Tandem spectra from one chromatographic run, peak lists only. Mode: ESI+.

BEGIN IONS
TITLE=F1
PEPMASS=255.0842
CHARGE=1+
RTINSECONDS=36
53.999 5
85.028 11
128.071 13
255.084 100
END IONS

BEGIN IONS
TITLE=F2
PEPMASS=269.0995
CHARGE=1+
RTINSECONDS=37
51.004 4
51.950 5
137.046 5
147.060 22
200.061 5
250.880 8
269.099 100
END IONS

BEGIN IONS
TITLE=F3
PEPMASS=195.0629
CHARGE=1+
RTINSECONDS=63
58.066 34
72.938 8
92.016 5
113.964 49
131.974 24
135.044 100
136.048 13
136.931 6
154.943 8
172.953 30
172.990 7
190.963 6
END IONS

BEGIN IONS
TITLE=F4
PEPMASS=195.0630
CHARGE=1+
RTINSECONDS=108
58.066 30
72.937 11
113.964 38
131.974 14
135.044 100
136.047 14
154.943 4
172.952 11
END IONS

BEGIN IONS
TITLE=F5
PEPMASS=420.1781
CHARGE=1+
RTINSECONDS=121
86.097 28
104.107 100
184.073 79
247.067 7
END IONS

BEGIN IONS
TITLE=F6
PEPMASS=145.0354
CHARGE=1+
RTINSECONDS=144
84.960 12
97.008 7
117.070 7
121.966 4
122.019 100
128.050 4
END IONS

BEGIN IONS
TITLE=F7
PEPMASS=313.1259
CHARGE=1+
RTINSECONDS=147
70.065 5
70.985 4
281.100 23
295.116 21
313.126 100
END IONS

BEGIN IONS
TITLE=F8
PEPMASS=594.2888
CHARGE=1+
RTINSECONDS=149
57.919 4
72.949 5
79.086 4
110.071 100
178.134 8
223.156 26
251.150 11
311.145 6
366.173 6
END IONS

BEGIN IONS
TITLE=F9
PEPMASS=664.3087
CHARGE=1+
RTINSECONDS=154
54.701 5
54.704 5
65.815 6
86.097 27
104.107 60
164.293 6
184.073 100
200.560 6
END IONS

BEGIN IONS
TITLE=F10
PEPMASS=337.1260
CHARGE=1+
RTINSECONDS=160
84.081 4
110.072 2
121.865 3
139.839 3
188.825 3
213.180 3
236.731 3
319.115 4
337.126 100
END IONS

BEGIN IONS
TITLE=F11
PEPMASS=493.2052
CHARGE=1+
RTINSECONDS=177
72.081 13
84.081 5
86.096 12
184.073 12
265.846 6
303.693 5
493.203 100
END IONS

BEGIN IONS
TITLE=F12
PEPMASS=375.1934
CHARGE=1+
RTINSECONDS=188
70.066 4
132.045 4
174.055 8
187.087 19
197.071 7
199.088 8
215.082 25
243.078 17
259.109 8
261.087 100
262.090 4
END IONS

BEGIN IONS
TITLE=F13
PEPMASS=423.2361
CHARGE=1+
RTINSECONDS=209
62.886 3
107.049 3
129.055 5
169.924 3
423.241 100
END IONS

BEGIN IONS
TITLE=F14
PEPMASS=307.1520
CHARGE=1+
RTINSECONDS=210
50.897 5
93.070 8
104.107 14
121.065 8
126.127 9
154.951 6
172.906 7
271.339 10
307.152 100
END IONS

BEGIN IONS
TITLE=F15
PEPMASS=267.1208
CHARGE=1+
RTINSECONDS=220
81.034 7
91.054 7
105.070 7
119.085 10
133.065 7
133.101 9
147.081 10
210.896 7
220.906 14
249.110 14
267.120 100
END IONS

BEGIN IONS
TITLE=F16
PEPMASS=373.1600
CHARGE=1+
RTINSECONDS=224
81.070 8
129.071 9
135.080 8
137.986 6
169.102 6
373.161 100
END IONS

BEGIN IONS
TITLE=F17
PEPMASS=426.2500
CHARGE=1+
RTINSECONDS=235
64.040 5
81.070 6
119.086 6
129.055 14
335.062 8
426.254 100
END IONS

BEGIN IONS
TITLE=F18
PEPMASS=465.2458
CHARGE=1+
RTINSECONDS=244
161.131 1
184.073 1
261.253 1
370.748 1
421.220 3
447.236 3
465.246 100
END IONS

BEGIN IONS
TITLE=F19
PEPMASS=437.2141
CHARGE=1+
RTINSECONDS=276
104.107 5
109.065 5
146.819 5
309.767 5
349.796 5
419.205 11
437.212 100
END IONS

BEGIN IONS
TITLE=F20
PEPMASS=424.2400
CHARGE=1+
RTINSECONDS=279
81.070 3
180.203 2
246.215 2
248.081 2
424.238 100
END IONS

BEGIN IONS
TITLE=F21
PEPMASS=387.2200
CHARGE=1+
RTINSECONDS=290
67.055 10
79.054 10
81.070 28
91.054 11
93.070 19
95.049 8
95.086 8
105.070 10
107.049 18
109.065 8
119.085 9
135.081 9
147.080 8
247.304 8
257.031 9
266.791 9
351.697 8
387.222 100
END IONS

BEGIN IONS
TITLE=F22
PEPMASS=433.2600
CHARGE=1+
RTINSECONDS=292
75.045 7
79.055 9
91.054 6
184.074 10
260.153 8
263.178 7
296.122 7
415.246 12
433.258 100
END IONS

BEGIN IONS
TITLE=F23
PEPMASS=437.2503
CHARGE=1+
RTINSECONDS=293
184.074 28
200.189 28
207.190 25
209.078 43
293.098 64
309.131 100
END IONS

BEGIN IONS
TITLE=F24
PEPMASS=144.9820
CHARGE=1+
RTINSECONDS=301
62.929 10
84.960 6
97.008 6
103.955 7
117.070 10
120.965 8
121.966 56
122.019 100
END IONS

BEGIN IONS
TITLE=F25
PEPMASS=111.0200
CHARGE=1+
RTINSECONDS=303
55.018 4
55.055 9
55.935 6
69.934 20
70.942 29
70.958 27
72.937 6
77.999 13
83.049 4
87.004 78
88.004 100
88.952 10
88.968 10
89.002 18
90.948 4
96.009 5
97.010 50
98.007 10
END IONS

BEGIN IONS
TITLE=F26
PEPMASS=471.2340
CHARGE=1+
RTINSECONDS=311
52.037 4
59.058 5
82.114 5
117.069 5
229.074 41
247.085 11
251.094 6
269.107 24
333.175 19
351.183 45
357.222 6
369.195 34
389.162 5
459.909 6
471.236 100
END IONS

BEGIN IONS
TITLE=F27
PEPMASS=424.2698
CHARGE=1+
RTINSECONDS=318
74.060 8
81.070 9
83.050 6
93.070 9
101.981 5
111.044 5
112.047 5
129.055 8
133.064 6
170.155 7
184.074 7
184.169 11
395.412 5
410.254 6
424.273 100
END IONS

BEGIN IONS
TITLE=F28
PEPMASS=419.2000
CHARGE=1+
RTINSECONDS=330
77.110 6
81.070 9
105.070 6
125.055 7
152.146 7
159.039 9
291.196 8
419.197 100
END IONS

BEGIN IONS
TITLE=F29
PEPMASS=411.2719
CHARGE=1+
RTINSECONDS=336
54.910 2
84.989 3
107.863 3
113.087 3
158.995 4
160.000 3
160.991 4
172.990 3
174.991 4
176.985 4
184.074 4
189.006 6
191.001 13
210.768 3
219.034 4
351.146 4
352.149 5
353.140 3
369.200 4
370.160 4
371.154 12
411.272 100
END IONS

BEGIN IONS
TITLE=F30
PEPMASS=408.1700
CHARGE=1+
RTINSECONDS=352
69.898 7
81.070 9
85.029 10
131.000 14
143.000 11
174.990 15
184.072 16
185.010 9
189.005 34
194.990 10
199.026 17
229.076 11
316.111 10
349.704 9
367.143 47
370.379 9
389.231 100
390.236 44
END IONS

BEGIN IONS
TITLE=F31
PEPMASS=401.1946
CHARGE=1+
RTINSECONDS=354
83.056 6
95.086 9
95.992 5
97.065 7
109.102 7
117.070 7
119.086 9
131.087 6
143.087 7
149.113 6
157.102 7
169.102 8
183.120 6
184.074 12
223.756 7
234.759 7
269.859 6
309.222 14
330.839 6
401.190 100
END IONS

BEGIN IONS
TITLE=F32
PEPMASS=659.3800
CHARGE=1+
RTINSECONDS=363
70.043 4
184.074 41
207.907 5
233.068 5
254.162 7
331.158 12
349.169 100
367.180 69
379.039 5
END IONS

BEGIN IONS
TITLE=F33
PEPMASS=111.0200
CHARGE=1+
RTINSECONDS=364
55.055 12
67.055 5
69.070 4
69.934 7
70.942 16
70.958 13
77.999 12
83.049 4
83.086 4
87.004 82
88.004 100
88.952 4
88.968 5
89.002 15
96.009 6
97.010 46
98.007 8
END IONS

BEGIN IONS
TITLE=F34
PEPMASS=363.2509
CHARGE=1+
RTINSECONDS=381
83.907 1
223.129 1
245.048 1
275.125 12
276.130 2
351.154 1
363.251 100
END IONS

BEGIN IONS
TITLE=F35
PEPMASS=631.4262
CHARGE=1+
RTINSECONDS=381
184.074 18
317.179 43
335.153 4
335.189 100
336.195 6
353.200 13
END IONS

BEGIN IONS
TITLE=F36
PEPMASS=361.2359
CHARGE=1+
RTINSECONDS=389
67.055 5
81.070 11
93.070 12
197.081 9
261.760 6
283.824 6
356.041 5
361.236 100
END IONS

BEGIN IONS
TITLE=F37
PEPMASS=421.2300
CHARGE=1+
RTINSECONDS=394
146.982 49
184.073 3
203.044 6
221.055 14
321.144 35
421.233 100
END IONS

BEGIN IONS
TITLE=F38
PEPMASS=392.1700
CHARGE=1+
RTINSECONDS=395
131.000 15
140.984 12
143.000 14
153.021 8
157.016 18
170.995 19
171.031 8
173.011 15
174.990 42
181.052 18
185.010 22
189.006 39
195.032 14
199.026 24
201.043 13
203.021 8
295.084 18
296.093 11
297.099 18
309.099 16
351.147 88
369.158 100
END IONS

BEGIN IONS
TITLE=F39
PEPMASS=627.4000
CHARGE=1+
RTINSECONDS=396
120.066 5
123.837 7
184.073 8
253.007 6
296.841 6
333.174 57
351.185 100
369.196 30
END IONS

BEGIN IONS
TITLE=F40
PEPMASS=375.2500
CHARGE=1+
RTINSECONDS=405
55.004 6
228.920 7
247.758 7
335.165 7
375.248 100
END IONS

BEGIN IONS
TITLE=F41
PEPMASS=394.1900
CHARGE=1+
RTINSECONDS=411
72.013 4
72.974 4
130.955 5
131.000 8
145.016 8
167.036 19
170.995 26
173.010 7
174.990 37
184.073 7
185.012 6
187.881 5
188.918 6
189.006 100
201.042 11
203.021 7
213.042 26
215.057 9
227.983 5
353.162 27
371.173 66
372.181 6
END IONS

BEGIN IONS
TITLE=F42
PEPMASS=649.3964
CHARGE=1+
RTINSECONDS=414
86.097 6
124.999 4
184.073 100
185.077 5
189.006 13
201.042 5
353.163 17
371.175 12
END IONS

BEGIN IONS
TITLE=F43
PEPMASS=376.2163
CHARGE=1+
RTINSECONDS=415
335.188 54
353.200 100
354.205 11
371.209 25
END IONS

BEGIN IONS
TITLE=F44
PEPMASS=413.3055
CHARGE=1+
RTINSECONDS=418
71.986 4
85.028 7
92.106 5
107.086 5
184.073 10
298.746 5
413.305 100
END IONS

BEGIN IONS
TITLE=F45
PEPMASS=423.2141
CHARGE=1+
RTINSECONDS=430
83.049 5
184.073 10
225.007 7
238.861 6
244.064 6
423.215 100
END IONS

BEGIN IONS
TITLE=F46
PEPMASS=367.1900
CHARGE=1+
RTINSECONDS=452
116.972 29
116.985 14
131.000 16
145.016 16
157.016 15
158.995 33
170.995 7
173.011 55
174.990 51
177.006 38
181.053 14
185.011 17
187.026 15
189.005 50
191.021 14
199.026 14
203.022 17
285.136 18
303.146 100
321.157 60
326.162 7
339.169 8
END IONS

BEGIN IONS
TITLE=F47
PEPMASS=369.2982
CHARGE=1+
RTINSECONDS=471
60.045 5
69.070 4
83.086 4
86.060 3
97.101 2
120.128 2
142.158 3
369.297 100
END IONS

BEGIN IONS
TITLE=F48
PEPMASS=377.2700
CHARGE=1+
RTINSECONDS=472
72.937 6
81.070 5
174.990 5
185.011 5
189.005 13
225.043 5
333.151 19
334.155 15
335.167 100
336.169 71
337.168 28
377.268 11
END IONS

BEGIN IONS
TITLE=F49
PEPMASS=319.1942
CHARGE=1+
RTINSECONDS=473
56.965 11
70.964 2
71.952 2
76.106 2
120.867 3
148.908 2
319.194 100
END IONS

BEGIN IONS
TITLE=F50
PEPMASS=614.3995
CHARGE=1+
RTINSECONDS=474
55.935 19
71.930 10
72.937 13
90.948 13
151.977 5
165.972 4
275.074 18
277.089 19
278.097 11
289.089 5
291.103 5
295.099 4
330.129 4
332.143 10
334.159 100
335.163 14
END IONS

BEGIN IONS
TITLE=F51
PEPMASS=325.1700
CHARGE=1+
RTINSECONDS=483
71.922 6
107.077 6
116.972 9
189.005 12
203.021 9
203.088 7
233.900 41
238.880 11
243.884 11
261.894 100
END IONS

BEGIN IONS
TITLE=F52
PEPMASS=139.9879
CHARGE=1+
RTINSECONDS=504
57.935 17
74.097 6
98.961 8
116.972 100
END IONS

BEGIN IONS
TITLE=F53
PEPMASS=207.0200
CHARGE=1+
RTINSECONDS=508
115.964 100
116.972 5
133.975 27
165.991 7
184.001 10
END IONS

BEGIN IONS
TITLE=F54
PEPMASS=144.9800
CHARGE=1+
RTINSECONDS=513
62.929 19
103.956 12
120.965 5
121.966 100
END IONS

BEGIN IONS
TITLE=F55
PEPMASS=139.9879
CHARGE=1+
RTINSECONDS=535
57.935 18
98.961 8
116.972 100
END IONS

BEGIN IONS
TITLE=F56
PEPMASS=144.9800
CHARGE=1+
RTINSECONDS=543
62.929 19
103.956 11
121.966 100
END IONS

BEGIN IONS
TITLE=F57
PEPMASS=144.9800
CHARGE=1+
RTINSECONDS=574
62.929 20
103.956 12
121.966 100
END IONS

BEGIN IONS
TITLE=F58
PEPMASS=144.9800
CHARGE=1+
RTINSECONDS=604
62.929 20
103.956 10
121.966 100
END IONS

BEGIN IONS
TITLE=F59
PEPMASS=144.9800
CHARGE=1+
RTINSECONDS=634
62.930 20
103.956 13
121.966 100
END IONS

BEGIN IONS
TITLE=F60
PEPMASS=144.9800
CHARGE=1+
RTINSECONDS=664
62.929 18
103.956 12
121.966 100
END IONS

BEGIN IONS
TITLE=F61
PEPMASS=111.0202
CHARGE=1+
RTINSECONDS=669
54.580 40
54.685 36
55.725 37
58.246 41
62.164 42
70.066 100
98.253 43
END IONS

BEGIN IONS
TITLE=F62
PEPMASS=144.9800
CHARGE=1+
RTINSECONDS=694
62.929 19
103.956 13
121.966 100
144.982 4
END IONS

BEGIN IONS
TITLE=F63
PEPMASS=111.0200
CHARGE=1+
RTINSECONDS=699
66.680 24
70.065 100
81.842 22
92.138 25
109.350 26
END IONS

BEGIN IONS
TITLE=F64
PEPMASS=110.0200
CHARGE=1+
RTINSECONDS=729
68.963 5
69.934 24
70.942 4
72.937 5
77.999 19
87.004 100
88.004 8
96.009 7
END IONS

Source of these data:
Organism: Mus musculus
Instrument: Q Exactive
Study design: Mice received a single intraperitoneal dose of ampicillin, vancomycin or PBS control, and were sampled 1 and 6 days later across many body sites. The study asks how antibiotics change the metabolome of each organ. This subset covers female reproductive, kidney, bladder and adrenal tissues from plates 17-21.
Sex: female
Extract: methanol-water (1:1)
Method: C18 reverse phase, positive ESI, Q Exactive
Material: kidney
Project: ABX 3D Mouse Plates 17-21
